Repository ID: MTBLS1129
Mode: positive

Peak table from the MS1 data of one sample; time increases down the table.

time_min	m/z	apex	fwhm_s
2.15	425.175	1.1e4	2
2.15	345.250	9.4e3	2
2.15	521.269	8.8e3	2
2.15	811.390	7.3e3	2
2.15	283.785	6.9e3	2
2.15	424.192	5.7e3	3
2.15	407.209	5.4e3	2
2.15	439.176	5.1e3	2
2.15	456.243	4.6e3	3
2.15	229.118	4.2e3	2
2.15	537.337	4.2e3	1
2.15	833.372	4.2e3	2
2.16	450.261	1.5e4	2
2.16	515.353	9.6e3	2
2.16	347.848	8.9e3	2
2.16	454.251	7.2e3	2
2.16	475.733	6.4e3	2
2.16	340.943	6.1e3	2
2.16	378.547	5.9e3	4
2.16	398.884	4.9e3	2
2.16	315.531	4.2e3	2
2.16	341.193	4.1e3	2
2.16	465.561	3.7e3	2
2.16	201.123	8.1e3	3
2.16	322.689	4.2e3	3
2.16	365.724	3.8e3	3
2.17	245.647	9.1e3	2
2.17	416.287	7.1e3	2
2.17	490.286	5.1e3	1
2.17	260.199	4.2e3	2
2.17	533.327	2.3e4	2
2.17	333.213	1.5e4	2
2.17	263.154	6.2e3	3
2.17	506.461	5.4e3	3
2.17	330.166	5.0e3	1
2.17	422.218	3.5e3	3
2.18	267.169	2.2e4	3
2.18	390.203	1.8e4	2
2.18	139.018	1.2e4	219
2.18	286.141	8.0e3	2
2.18	584.800	6.0e3	2
2.18	506.256	5.9e3	3
2.18	382.192	4.9e3	2
2.18	173.127	4.6e3	3
2.18	220.023	4.6e3	12
2.18	506.660	4.2e3	2
2.18	632.824	4.2e3	3
2.18	331.690	3.8e3	3
2.18	243.133	9.2e3	2
2.18	557.342	6.5e3	2
2.18	272.169	6.0e3	3
2.18	236.070	4.5e3	3
2.19	142.976	1.3e4	24
2.19	489.269	9.3e3	2
2.19	421.531	5.3e3	2
2.19	508.240	4.3e3	2
2.19	490.787	4.3e3	2
2.19	302.411	4.2e3	3
2.19	519.234	3.9e3	2
2.19	345.196	1.2e4	2
2.19	612.819	1.0e4	2
2.19	355.670	5.8e3	2
2.19	218.151	4.3e3	34
2.19	466.269	4.0e3	2
2.19	346.196	3.9e3	2
2.19	689.382	3.8e3	2
2.20	384.556	8.0e3	2
2.20	543.621	7.5e3	3
2.20	432.250	6.1e3	3
2.20	284.168	6.1e3	2
2.20	436.221	6.0e3	3
2.20	201.044	5.0e3	2
2.20	389.237	4.0e3	4
2.21	169.045	6.0e3	123
2.21	296.659	5.2e3	2
2.21	374.201	4.8e3	3
2.21	351.518	4.5e3	2
2.21	387.226	4.1e3	3
2.21	526.772	3.8e3	2
2.21	403.557	1.3e4	2
2.21	433.564	6.0e3	2
2.21	592.314	4.3e3	2
2.22	437.227	6.0e3	2
2.22	419.702	5.0e3	3
2.22	386.704	4.0e3	2
2.22	406.216	3.8e3	2
2.22	477.217	3.8e3	3
2.22	378.207	1.9e4	2
2.22	482.761	1.7e4	2
2.22	378.454	1.6e4	2
2.22	233.159	1.5e4	2
2.22	334.159	1.5e4	2
2.22	503.935	1.5e4	2
2.22	593.328	9.9e3	2
2.22	446.261	6.4e3	3
2.22	437.231	5.0e3	3
2.22	373.208	4.7e3	2
2.22	254.138	4.7e3	2
2.22	755.396	4.4e3	2
2.23	213.159	6.2e3	3
2.23	359.264	5.9e3	3
2.23	325.923	5.2e3	3
2.23	217.101	3.8e3	3
2.23	630.344	1.5e4	2
2.23	356.205	9.2e3	3
2.23	256.459	8.3e3	2
2.23	409.715	7.7e3	3
2.23	472.757	7.0e3	2
2.23	554.299	6.7e3	2
2.23	409.969	6.6e3	2
2.23	430.707	4.9e3	2
2.23	403.157	4.8e3	2
2.23	302.688	4.6e3	2
2.23	767.358	4.4e3	3
2.23	376.196	4.4e3	2
2.23	545.951	4.0e3	2
2.23	395.170	3.8e3	2
2.24	394.716	5.2e3	2
2.24	455.217	5.0e3	2
2.24	279.701	4.7e3	2
2.24	391.691	4.5e3	2
2.24	430.229	3.9e3	3
2.24	345.705	3.6e3	3
2.24	302.195	2.4e4	2
2.24	279.092	6.8e3	11
2.24	312.123	4.9e3	4
2.24	485.359	4.5e3	2
2.24	588.788	3.9e3	2
2.25	424.698	1.4e4	2
2.25	621.760	8.4e3	2
2.25	426.709	6.4e3	2
2.25	438.720	6.2e3	2
2.25	606.314	6.0e3	2
2.26	599.766	5.0e3	2
2.26	515.781	4.6e3	2
2.26	586.338	1.3e4	2
2.26	532.286	1.2e4	2
2.26	266.648	1.1e4	3
2.26	239.966	6.8e3	2
2.26	285.622	5.2e3	3
2.26	390.212	5.2e3	2
2.26	403.879	4.5e3	2
2.26	576.257	3.9e3	2
2.26	363.711	3.6e3	2
2.27	229.155	1.8e4	3
2.27	364.714	5.4e3	2
2.27	545.287	4.4e3	2
2.27	214.636	6.0e3	2
2.27	487.325	3.6e3	2
2.28	476.758	2.0e4	2
2.28	318.174	1.3e4	2
2.28	462.226	1.2e4	3
2.28	428.260	9.9e3	3
2.28	373.722	6.9e3	2
2.28	614.361	6.0e3	2
2.28	309.693	5.3e3	2
2.28	495.730	3.9e3	3
2.28	326.658	3.7e3	2
2.28	449.727	3.5e3	1
2.28	555.793	1.5e4	2
2.28	383.562	6.9e3	2
2.28	370.864	5.0e3	2
2.29	501.256	1.4e4	3
2.29	582.755	7.8e3	2
2.29	571.765	6.9e3	2
2.29	425.726	6.3e3	3
2.29	475.751	5.7e3	3
2.29	262.133	4.6e3	3
2.29	675.303	3.8e3	3
2.29	372.958	3.8e3	2
2.29	500.922	1.9e4	3
2.29	340.684	1.6e4	3
2.29	560.772	1.3e4	2
2.29	387.296	9.3e3	2
2.29	446.261	8.2e3	7
2.29	680.359	6.9e3	5
2.29	750.878	5.4e3	3
2.29	359.656	5.2e3	4
2.29	425.976	5.0e3	2
2.29	513.573	4.9e3	3
2.29	378.220	4.9e3	3
2.29	567.294	3.6e3	1
2.30	136.062	1.2e4	5
2.30	503.620	9.8e3	2
2.30	377.969	5.8e3	2
2.30	365.746	5.7e3	2
2.30	636.294	4.8e3	2
2.30	373.214	4.5e3	6
2.30	392.958	3.8e3	2
2.30	353.218	3.7e3	4
2.30	382.209	1.2e4	2
2.30	763.406	9.3e3	3
2.30	464.269	8.2e3	2
2.30	571.306	7.5e3	3
2.30	239.149	7.4e3	3
2.30	239.966	6.5e3	3
2.30	561.817	6.4e3	2
2.30	320.079	5.9e3	5
2.30	588.818	5.9e3	2
2.30	561.569	5.3e3	3
